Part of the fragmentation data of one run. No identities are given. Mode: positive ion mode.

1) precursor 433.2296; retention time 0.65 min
72.0820 102
76.0194 44
102.0577 67
110.0729 44
116.0161 80
127.0396 367
129.1031 48
130.0474 41
142.0308 85
143.1189 45
156.0999 84
162.0222 305
179.0476 398
180.0547 53
183.1117 295
184.1154 46
201.1235 999
202.1286 118
205.1199 128
211.1092 58
229.1175 175
233.0591 175
245.0630 63
308.0895 66

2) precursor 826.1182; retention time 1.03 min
188.0702 291
205.0975 135
622.0285 999
623.0323 154

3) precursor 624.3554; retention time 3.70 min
540.0068 100
622.0297 999

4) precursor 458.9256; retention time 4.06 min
86.0967 53
110.0701 51
116.0724 98
129.1033 224
171.1131 49
177.0561 43
183.1545 40
186.1230 74
286.0521 81
287.0574 127
287.1510 73
301.0711 999

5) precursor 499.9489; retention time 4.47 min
70.0659 41
120.0809 289
136.0724 117
163.0398 40
179.0474 84
219.1520 98
226.1191 40
283.1669 56
287.0580 999
308.0983 49
325.6921 41
326.1743 57
488.2724 68

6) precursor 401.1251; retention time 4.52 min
117.0332 48
123.0450 161
135.0426 88
145.0274 83
163.0395 999
164.0423 121

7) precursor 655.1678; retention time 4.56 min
129.1017 138
130.0513 46
177.0535 179
207.0646 66
283.1740 49
287.0530 54
302.0439 60
308.0938 76
317.0666 999
318.0699 189
634.2479 50

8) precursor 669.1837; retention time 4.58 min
207.0660 155
286.0493 43
301.0719 999
302.0748 187
622.0330 137

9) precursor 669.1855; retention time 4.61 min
129.1036 115
147.0455 43
177.0552 48
207.0647 122
286.0473 53
287.0544 65
301.0711 999
302.0732 208
622.0309 786
623.0306 92

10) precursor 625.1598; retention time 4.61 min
477.9903 41
540.0076 107
622.0312 999
623.0342 194

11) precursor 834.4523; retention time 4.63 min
169.0963 375
169.1331 369
172.0726 172
185.0926 166
197.1281 374
211.1452 220
213.0873 886
213.1568 146
262.1207 169
310.2162 205
326.1705 999
327.1732 197
367.1234 182
384.1529 247
397.2463 149
425.2412 399
426.2432 206
430.2141 324
431.2622 148
452.2171 198
480.2125 293
497.2347 413
502.2947 148
529.2820 184
538.3234 245
579.2821 201
596.3065 450
597.3055 185
709.3928 271
710.3914 171
777.0964 245
777.4178 207
777.7590 149
798.4217 690
798.9209 466
799.4240 336

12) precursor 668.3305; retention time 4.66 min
120.0819 48
129.1029 71
163.0410 49
217.1351 213
243.1375 62
245.1321 124
301.0714 115
329.1493 112
426.2083 191
427.1986 57
540.0007 50
622.0314 999
623.0400 108

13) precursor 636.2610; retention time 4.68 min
110.0716 40
129.1026 68
130.0509 53
162.0223 119
175.0388 115
177.0327 60
179.0496 352
207.0652 260
233.0604 143
245.0627 42
259.0982 60
267.1731 73
271.0607 999
272.0630 91
273.1865 130
283.1735 79
301.1791 117
308.0923 441
310.0887 40
329.1725 44
636.2663 62

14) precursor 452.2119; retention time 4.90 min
120.0114 160
122.0271 200
173.0609 60
191.1086 78
197.0969 60
203.1078 79
205.1211 50
215.1077 292
216.1086 61
217.1240 46
221.0644 85
223.0790 44
225.1290 129
229.1234 91
235.0806 89
243.1383 208
244.1452 43
245.1539 65
247.0778 67
267.1759 364
268.1791 84
275.1133 96
285.1855 999
286.1883 237
287.1965 50
289.1407 51
303.1964 63
313.1790 55
317.1588 292
318.1596 50
319.1638 44
331.1929 113
406.2058 59

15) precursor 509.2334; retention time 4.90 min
130.0497 121
131.0453 149
144.0117 55
162.0227 220
177.0333 999
178.0358 51
179.0490 483
215.1067 42
243.1389 47
267.1753 64
275.1102 47
283.1674 48
285.1852 258
286.1886 72
317.1578 214
318.1603 44

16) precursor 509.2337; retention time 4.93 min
130.0494 151
131.0452 301
144.0089 55
162.0222 257
177.0329 999
178.0356 62
179.0500 407
235.0782 67
243.1388 47
247.0760 45
267.1771 88
285.1861 284
286.1886 72
317.1559 254

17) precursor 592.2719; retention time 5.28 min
130.0520 180
131.0470 69
149.0343 86
162.0227 173
173.0883 54
177.0333 999
178.0359 70
179.0480 800
185.0918 56
205.1233 90
225.1266 69
229.1243 65
231.0443 116
233.0590 154
243.1374 109
275.1201 66
283.1708 88
285.0786 80
285.1853 806
288.0652 99
289.0596 61
291.0616 103
301.1223 122
306.0746 144
308.0899 601
309.0953 74
317.1553 293
318.1574 111
343.1787 73
360.2052 61
592.2742 101

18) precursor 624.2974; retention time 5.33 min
540.0062 102
622.0297 999

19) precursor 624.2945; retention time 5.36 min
477.9904 42
540.0063 106
622.0296 999

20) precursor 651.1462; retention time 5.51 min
129.1037 57
156.0791 78
201.1051 54
289.1070 53
337.0682 999
337.1024 286
338.0738 297

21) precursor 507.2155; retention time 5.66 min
234.0579 64
283.1640 45
290.1207 260
291.1215 42
297.0551 45
316.1361 826
317.1374 158
318.1377 74
323.0701 396
324.0732 62
325.0853 45
336.1284 128
337.0844 253
344.1292 41
349.0843 211
362.1421 999
363.1466 223
364.1378 68
418.1544 132
419.1628 964
420.1669 260
421.1663 74
465.1658 105

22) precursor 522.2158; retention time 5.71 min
192.0330 174
193.0344 46
241.1261 42
265.1588 52
283.1692 999
284.1722 271
285.1829 61

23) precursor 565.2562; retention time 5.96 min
220.0418 40
290.1191 61
316.1310 88
323.0698 422
324.0724 74
337.0848 258
349.0859 208
350.0881 45
401.1508 40
418.1528 44
419.1637 999
420.1674 238
421.1680 64
449.2558 69

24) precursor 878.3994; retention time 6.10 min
308.1259 999
309.1293 183
326.1360 133

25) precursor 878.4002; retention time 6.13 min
308.1260 999
309.1285 191
326.1369 108

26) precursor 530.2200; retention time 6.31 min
336.1934 73
339.1323 41
380.1808 75
382.1777 192
383.1176 215
383.1793 58
384.1223 109
397.1823 45
415.1430 41
422.2294 41
425.2184 42
440.2409 48
443.1770 88
453.2477 111
454.2538 40
484.2294 228
485.2365 124
486.2297 117
487.1645 999
488.1681 483
489.1671 171
530.2137 113

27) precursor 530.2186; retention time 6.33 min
336.1932 57
349.2059 42
367.0206 46
380.1881 83
381.1834 46
382.1815 125
383.1143 158
383.1809 46
384.1238 114
397.1863 67
398.1907 69
415.1417 66
443.1881 54
453.2619 54
484.2311 283
485.2367 45
486.2237 104
487.1645 999
488.1678 359
489.1629 107
530.2257 93

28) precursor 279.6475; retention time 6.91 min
86.0981 126
104.1083 235
112.9908 329
118.9212 196
124.9993 400
130.9989 172
133.0643 661
136.9305 332
139.0341 129
149.0144 218
154.9456 288
162.9478 125
172.9530 149
180.9572 382
181.0276 135
184.0729 999
190.9603 160
198.9617 198
210.9609 131
216.9771 303
228.9732 213
246.9927 148

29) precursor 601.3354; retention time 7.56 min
98.9846 92
155.0105 181
173.0219 47
184.0739 587
185.0771 79
256.2991 79
261.0361 76
267.2682 42
341.3062 999
342.3077 247
343.3096 49
421.2757 50

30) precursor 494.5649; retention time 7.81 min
133.0863 121
184.0699 41
294.3159 77
494.5679 999

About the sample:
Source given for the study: food metagenome
MS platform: maXis
This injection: method: C18 reverse phase, positive ESI, maXis Impact HD; material: food; extract: ethanol-water
Data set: GFOP - Food - Plate1-26;28
Repository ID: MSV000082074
